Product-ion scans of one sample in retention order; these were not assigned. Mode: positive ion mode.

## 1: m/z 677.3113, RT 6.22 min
125.1012 <83>
129.9686 <67>
144.1027 <63>
221.1050 <67>
239.0756 <63>
270.1769 <76>
309.1279 <79>
335.1245 <114>
365.1350 <1000>
365.2122 <114>
366.1396 <432>
421.1325 <86>
468.1927 <92>
675.4233 <95>

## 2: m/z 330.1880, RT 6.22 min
91.0541 <291>
92.0572 <87>
93.1170 <67>
105.0329 <218>
121.0283 <84>
122.0337 <61>
125.1301 <61>
135.0815 <70>
149.0236 <1000>
149.0590 <324>
150.0266 <235>
150.0607 <61>
205.0868 <299>
313.1519 <89>

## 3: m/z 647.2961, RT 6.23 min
105.0693 <24>
149.0186 <21>
177.1137 <21>
205.0874 <39>
205.1310 <24>
257.8440 <27>
274.1884 <21>
297.2364 <31>
316.9899 <35>
335.1259 <1000>
336.1299 <238>
337.1045 <302>
365.1413 <35>
450.2990 <24>

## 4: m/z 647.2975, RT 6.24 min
105.0388 <38>
149.0296 <41>
149.0588 <36>
287.1679 <35>
297.2819 <32>
335.1266 <1000>
336.1286 <228>
337.1068 <280>
337.6995 <41>
338.1105 <56>
365.1377 <41>
367.1450 <36>
481.2530 <48>
644.4949 <41>

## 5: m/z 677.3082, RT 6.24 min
155.1839 <77>
217.0882 <81>
243.1290 <81>
244.0786 <81>
269.2823 <88>
316.1729 <85>
338.1045 <77>
365.1357 <1000>
366.1368 <299>
398.1701 <77>
399.1803 <123>
477.0099 <74>
631.0349 <74>
675.4239 <113>

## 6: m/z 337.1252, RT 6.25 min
113.0999 <387>
126.9627 <323>
168.9960 <355>
241.0780 <306>
256.8585 <306>
275.1506 <306>
279.0625 <371>
292.1316 <306>
294.1366 <371>
295.1680 <516>
298.1371 <306>
311.1272 <484>
318.2691 <306>
335.1232 <1000>

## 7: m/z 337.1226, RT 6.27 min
91.0527 <750>
130.9997 <593>
133.0992 <718>
139.0921 <812>
151.0986 <1000>
175.1475 <625>
179.0717 <750>
184.9834 <656>
211.1649 <593>
291.1210 <500>
298.1290 <1000>
311.1323 <500>
314.1392 <500>
319.2901 <750>

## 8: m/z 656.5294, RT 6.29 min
115.0748 <132>
133.0855 <176>
157.1227 <629>
215.1625 <234>
216.1711 <151>
221.1339 <156>
227.2003 <1000>
253.0364 <132>
273.2068 <229>
291.2147 <151>
331.2502 <210>
365.1437 <156>
641.4432 <395>
642.4431 <151>

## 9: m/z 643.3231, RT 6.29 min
133.0880 <74>
161.1167 <74>
177.1174 <74>
212.1368 <71>
227.1411 <71>
227.2019 <448>
228.2043 <86>
256.0784 <77>
328.8688 <71>
365.1347 <1000>
366.1392 <329>
367.1057 <163>
367.1438 <285>
627.4787 <104>

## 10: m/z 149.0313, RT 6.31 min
105.0329 <271>
110.0132 <286>
121.0267 <1000>
130.0095 <500>

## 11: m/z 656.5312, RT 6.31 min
99.0829 <178>
133.0845 <165>
157.1217 <1000>
211.2085 <165>
215.1636 <395>
220.0717 <151>
227.1979 <901>
233.1749 <197>
255.2348 <250>
261.1783 <158>
273.2057 <592>
283.2586 <165>
305.1526 <158>
639.4703 <487>

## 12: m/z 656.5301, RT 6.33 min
117.0883 <250>
147.0798 <167>
157.1218 <1000>
215.1650 <410>
233.1716 <205>
273.2048 <616>
321.9899 <205>
331.2411 <192>
365.1368 <173>
382.2030 <167>
639.4711 <860>
640.4743 <519>
653.4021 <244>
654.4340 <186>

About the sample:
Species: Homo sapiens
Acquired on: maXis
Sample: material: skin swab
Data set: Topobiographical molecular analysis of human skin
